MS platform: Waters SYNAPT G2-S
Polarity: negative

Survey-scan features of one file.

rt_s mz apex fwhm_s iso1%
411 267.030 3.8e2 17 -
412 361.003 9.4e2 9 -
412 295.155 7.8e2 9 -
412 169.123 6.6e2 7 -
412 441.213 6.4e2 16 -
412 294.133 5.4e2 4 -
412 249.150 3.6e2 9 -
413 551.252 1.2e3 6 -
413 429.250 1.2e3 6 -
413 449.223 1.0e3 9 -
413 393.029 7.7e2 9 -
413 517.297 7.3e2 9 -
413 393.156 7.3e2 9 -
413 293.106 6.7e2 6 -
413 348.184 4.7e2 12 -
413 405.250 3.6e2 7 -
414 228.161 3.9e3 6 -
414 331.177 2.1e3 3 -
414 301.157 1.2e3 3 -
414 349.039 9.0e2 8 -
414 312.128 4.8e2 8 -
414 314.053 4.8e2 10 -
414 359.165 4.8e2 10 -
414 287.149 4.3e2 4 -
414 130.087 3.9e2 8 -
415 207.069 2.3e3 12 -
415 582.274 1.8e3 8 27
415 381.192 1.5e3 6 -
415 239.166 7.5e2 4 -
415 350.172 5.7e2 10 -
415 598.246 4.9e2 4 -
415 418.227 4.9e2 7 -
415 371.170 4.7e2 7 -
415 614.212 4.7e2 8 -
415 297.119 4.4e2 18 -
415 366.001 3.9e2 20 -
415 223.040 3.8e2 10 -
415 345.228 3.3e2 10 -
416 266.140 3.0e3 5 -
416 262.145 2.7e3 6 -
416 229.145 2.6e3 5 -
416 271.155 2.0e3 5 -
416 285.040 1.9e3 12 -
416 417.214 1.9e3 7 -
416 252.043 1.7e3 7 -
416 314.108 1.5e3 7 -
416 369.156 1.2e3 8 -
416 453.212 9.1e2 5 -
416 380.181 9.0e2 6 -
416 381.008 8.0e2 3 -
416 463.200 7.4e2 5 -
416 370.170 5.9e2 9 -
416 269.082 5.7e2 6 -
416 445.079 4.0e2 46 -
417 319.177 4.1e3 7 -
417 193.035 1.6e3 5 -
417 193.090 8.6e2 13 -
417 211.098 8.6e2 7 -
417 484.277 5.4e2 7 -
417 257.176 3.9e2 7 -
417 211.135 3.8e2 6 -
419 215.129 4.7e3 6 -
419 351.218 2.2e3 8 -
419 349.202 1.2e3 7 -
419 215.038 6.0e2 14 -
419 400.995 5.4e2 10 -
420 284.033 2.2e3 11 -
420 401.219 2.0e3 3 -
420 331.249 1.8e3 7 -
420 407.172 1.0e3 6 -
420 309.206 7.5e2 10 -
420 281.140 4.2e2 10 -
421 405.266 2.5e3 3 -
421 541.031 2.3e3 59 -
421 377.033 8.8e2 8 21
421 347.187 7.6e2 7 -
421 279.159 6.0e2 8 -
421 341.155 6.0e2 10 -
421 199.134 5.2e2 5 -
421 283.024 3.4e2 13 -
422 301.166 2.2e3 5 -
422 395.172 1.5e3 5 -
422 384.160 1.3e3 9 -
422 443.229 1.2e3 9 -
422 353.198 1.2e3 3 -
422 547.018 8.0e2 42 -
422 297.078 4.5e2 5 -
422 265.148 4.4e2 14 -
422 322.117 4.1e2 6 -
422 299.187 4.1e2 14 -
423 285.171 1.7e3 5 -
423 215.165 1.2e3 5 -
423 310.204 9.5e2 3 -
423 302.144 6.9e2 8 -
423 385.158 5.7e2 7 -
423 391.177 5.0e2 18 -
424 238.145 2.4e3 8 10
424 353.124 1.5e3 13 -
424 208.074 1.4e3 4 -
424 239.129 6.1e2 7 -
424 470.187 5.0e2 22 -
424 301.018 4.7e2 8 -
424 313.070 3.8e2 7 -
425 380.975 3.2e3 8 21
425 309.134 2.2e3 11 -
425 308.127 1.5e3 4 -
425 256.156 1.3e3 3 -
425 364.185 1.2e3 22 -
425 387.165 1.0e3 12 -
425 180.912 5.0e2 49 -
425 304.068 4.4e2 6 -
425 533.234 4.1e2 6 -
425 295.120 3.9e2 12 -
425 563.013 3.9e2 54 -
426 549.237 3.5e3 4 -
426 294.112 4.4e2 10 -
426 376.999 3.6e2 27 -
427 195.139 3.0e3 5 -
427 253.145 2.0e3 18 -
427 290.143 1.8e3 10 17
427 309.207 1.3e3 5 -
427 349.040 1.1e3 10 -
427 400.087 5.6e2 10 -
427 481.178 4.7e2 16 -
428 270.171 4.7e3 5 -
428 250.145 4.1e3 11 19
428 295.155 2.9e3 5 -
428 309.101 2.2e3 13 -
428 268.155 1.9e3 5 -
428 116.035 6.1e2 9 -
430 1039.481 4.5e3 7 -
430 264.125 3.8e3 4 -
430 236.096 1.9e3 11 -
430 411.203 1.8e3 5 -
430 1011.512 1.0e3 6 -
430 313.111 9.0e2 10 -
430 393.157 8.4e2 7 35
430 391.187 5.2e2 8 -
430 999.484 5.1e2 8 -
430 619.317 5.0e2 11 -
430 407.174 4.7e2 13 -
430 313.061 4.7e2 25 -
430 809.404 4.6e2 5 -
430 392.992 3.8e2 9 -
431 307.191 2.0e3 3 -
431 275.096 9.2e2 16 -
431 343.049 5.8e2 9 -
431 351.019 3.4e2 9 -
432 225.149 3.5e3 4 -
432 238.145 2.3e3 4 -
432 263.129 9.2e2 8 -
432 395.207 8.2e2 7 -
432 329.107 6.7e2 8 -
432 279.124 4.3e2 27 -
432 397.222 3.3e2 9 -
433 425.183 2.0e3 7 20
433 461.255 1.2e3 6 18
433 439.162 5.6e2 5 -
433 471.086 5.2e2 12 -
433 415.233 5.0e2 9 -
433 162.023 3.6e2 10 -
434 363.182 4.7e3 22 -
434 243.160 4.6e3 4 -
434 333.192 2.4e3 6 -
434 344.154 1.8e3 17 -
434 265.145 1.1e3 17 -
434 851.408 1.0e3 7 -
434 411.979 8.7e2 56 -
434 323.186 6.4e2 7 -
434 624.326 4.7e2 6 -
434 358.134 4.4e2 8 -
434 296.186 4.1e2 8 -
434 335.186 4.0e2 10 -
434 146.961 3.7e2 45 -
435 979.492 5.0e3 6 55
435 285.077 4.0e3 6 18
435 959.516 3.6e3 3 -
435 342.138 2.2e3 20 24
435 228.161 1.8e3 5 -
435 377.234 1.7e3 5 -
435 359.062 6.1e2 5 -
435 403.194 4.6e2 6 -
436 365.034 5.4e3 8 17
436 311.223 9.0e2 9 18
436 326.144 5.1e2 7 -
437 365.199 2.0e3 9 23
437 240.160 1.4e3 5 -
437 369.192 1.3e3 6 -
437 183.102 1.2e3 10 -
437 130.966 8.1e2 49 -
437 357.265 4.6e2 4 -
437 335.150 4.3e2 17 -
437 437.179 3.3e2 6 -
438 226.145 3.9e3 5 -
438 413.182 3.6e3 5 26
438 252.161 2.7e3 4 -
438 365.197 1.8e3 9 27
438 253.108 6.9e2 9 -
439 311.186 3.3e3 5 -
439 293.177 9.2e2 6 -
439 313.064 4.2e2 12 -
439 527.035 4.2e2 9 -
439 306.173 4.0e2 9 -
441 765.446 2.2e3 6 -
441 311.151 4.7e2 7 -
441 237.150 4.2e2 13 -
442 325.202 2.3e3 5 -
442 351.055 8.5e2 12 -
442 384.185 5.0e2 9 -
442 296.617 4.4e2 44 -
443 293.140 2.3e3 20 23
443 264.124 1.5e3 4 -
443 319.116 9.5e2 8 -
443 279.160 8.1e2 8 -
443 233.118 7.0e2 6 -
443 296.096 6.7e2 7 33
443 625.301 4.9e2 3 -
443 567.258 4.8e2 5 -
444 471.133 1.7e3 3 -
444 183.139 1.5e3 5 -
444 253.018 3.3e2 9 -
445 193.087 2.1e3 6 -
446 647.382 2.1e3 3 -
446 447.240 1.7e3 4 -
446 381.193 1.7e3 6 -
446 1135.532 1.3e3 4 -
446 361.166 1.2e3 7 -
446 499.720 5.8e2 7 -
446 954.441 4.7e2 8 -
447 303.126 1.1e3 12 -
447 357.193 9.6e2 5 -
447 398.127 6.0e2 8 -
447 323.024 5.0e2 8 -
448 379.013 1.7e3 9 23
448 305.141 9.7e2 11 -
448 372.184 4.4e2 12 -
448 371.242 3.5e2 8 -
449 174.956 1.7e3 74 10
449 350.005 3.6e2 20 -
449 433.236 3.5e2 10 -
450 1037.537 4.0e3 4 -
450 1083.539 1.8e3 7 72
450 237.113 1.4e3 10 10
450 268.038 1.3e3 13 -
450 277.145 1.0e3 5 -
450 351.018 7.3e2 10 -
450 281.175 7.0e2 6 -
450 409.187 6.3e2 6 -
450 271.061 4.2e2 7 -
450 403.046 3.4e2 5 -
450 724.265 3.3e2 13 -
452 259.064 7.4e2 8 -
452 277.109 4.9e2 7 -
453 702.282 3.0e3 13 36
453 361.079 1.1e3 7 15
453 279.197 5.5e2 9 -
453 405.191 4.7e2 8 -
453 793.443 3.9e2 5 -
453 778.376 3.3e2 12 -
454 333.171 2.2e3 14 23
454 313.238 1.4e3 4 -
454 287.222 1.3e3 5 -
454 335.186 1.0e3 4 -
454 349.200 7.5e2 7 -
454 403.179 6.6e2 8 -
454 355.122 3.9e2 10 -
454 350.035 3.6e2 10 -
455 921.488 1.0e3 3 54
455 309.171 8.2e2 12 -
456 209.085 4.5e3 10 12
456 477.172 5.2e2 6 -
457 389.270 1.5e3 3 -
457 714.175 7.3e2 4 -
457 299.188 4.0e2 7 -
457 367.159 3.4e2 4 -
458 615.355 2.8e3 4 -
458 377.197 1.3e3 14 -
458 500.290 7.3e2 13 -
458 315.254 6.5e2 4 -
459 333.008 1.5e3 107 -
459 275.060 8.2e2 10 -
459 335.224 8.2e2 3 -
460 309.207 2.0e3 6 35
460 343.213 1.8e3 6 -
460 394.170 6.0e2 8 -
460 291.196 3.7e2 5 -
460 112.985 3.6e2 10 -
460 571.291 3.5e2 9 -
461 313.239 1.5e3 5 -
461 895.399 5.7e2 13 -
461 304.159 4.6e2 15 -
463 535.255 4.9e3 5 32
463 258.992 5.8e2 86 -
464 390.141 1.6e3 8 19
464 223.170 8.3e2 7 -
464 954.444 6.1e2 48 -
464 566.278 5.2e2 10 -
465 541.033 5.8e2 9 -
465 557.009 5.6e2 20 -
465 328.158 5.6e2 9 -
466 351.181 3.6e3 4 23
466 271.191 1.1e3 3 -
466 375.183 5.3e2 9 -
466 530.069 4.7e2 43 -
466 341.154 4.3e2 9 -
467 265.145 5.3e3 8 19
467 194.082 1.8e3 3 -
467 793.406 1.2e3 5 60
467 764.434 7.2e2 4 -
467 287.222 4.8e2 4 -
467 345.135 3.8e2 16 -
467 939.419 3.6e2 4 -
468 412.142 1.4e3 11 22
468 381.226 1.4e3 9 -
468 793.398 1.1e3 5 67
468 444.080 5.6e2 9 -
468 474.109 3.6e2 6 -
469 253.051 9.4e2 55 -
469 499.721 5.4e2 41 -
470 387.095 5.7e2 7 -
470 531.067 4.0e2 20 -
472 555.052 3.7e2 8 -
474 493.039 9.5e2 13 33
475 499.219 1.1e3 24 -
475 939.427 3.9e2 8 51
476 335.187 3.5e3 4 29
476 445.225 2.2e3 4 24
476 351.181 1.9e3 7 -
476 953.441 1.4e3 41 -
476 307.155 1.3e3 13 -
476 379.210 8.6e2 5 -
476 557.021 7.2e2 9 -
476 492.211 3.7e2 15 -
477 342.138 4.4e3 10 20
477 335.222 1.2e3 5 -
477 530.072 4.7e2 12 -
478 777.372 7.5e2 43 -
478 391.176 5.3e2 8 40
478 551.048 4.0e2 25 -
479 447.238 4.4e2 10 -
479 379.049 3.9e2 17 -
480 251.129 1.5e3 17 27
480 377.162 9.0e2 5 -
481 371.129 2.2e3 22 25
481 809.398 8.0e2 15 41
482 393.111 4.0e2 21 -
482 319.154 3.6e2 13 -
483 315.254 5.7e3 4 -
483 447.135 1.0e3 9 24
483 313.239 7.7e2 8 -
483 293.178 5.9e2 18 -
485 445.224 3.6e3 6 -
485 529.067 2.1e3 64 -
485 365.197 1.7e3 7 16
485 415.176 9.5e2 4 -
485 509.033 5.7e2 6 22
486 275.202 3.6e3 3 -
486 361.200 1.2e3 9 -
486 377.198 5.2e2 16 -
486 778.378 3.7e2 12 -
487 269.212 8.0e2 7 -
487 393.134 3.8e2 8 -
488 309.207 1.2e3 11 -
488 347.187 5.3e2 23 -
489 538.315 2.3e3 3 42
489 478.296 1.2e3 3 -
489 575.287 9.4e2 4 -
489 499.322 5.0e2 3 -
489 327.218 3.3e2 21 -
490 355.249 3.4e3 3 -
490 723.383 5.8e2 3 -
490 531.301 4.5e2 18 -
490 530.074 4.1e2 5 -
491 295.228 3.0e3 4 -
491 271.064 2.8e3 3 -
491 638.332 1.8e3 4 -
491 470.349 9.1e2 6 -
491 443.208 7.0e2 5 -
491 501.229 6.9e2 5 -
492 379.212 4.8e2 8 -
494 291.196 1.8e3 8 -
494 265.146 4.8e2 33 -
494 530.067 3.7e2 17 -
494 433.234 3.7e2 14 -
496 524.278 1.7e3 7 -
497 612.335 4.5e2 6 -
497 353.201 3.6e2 14 -
497 415.226 3.5e2 30 -
498 500.729 1.5e3 34 16
498 459.240 1.5e3 7 -
498 299.221 1.2e3 8 -
498 317.212 1.1e3 15 -
498 524.336 8.0e2 3 -
498 500.281 6.2e2 7 -
498 511.216 5.5e2 22 -
498 249.113 5.0e2 10 -
499 439.162 4.3e2 22 -
500 632.319 4.0e3 3 -
500 279.233 2.5e3 4 -
500 367.213 8.4e2 18 30
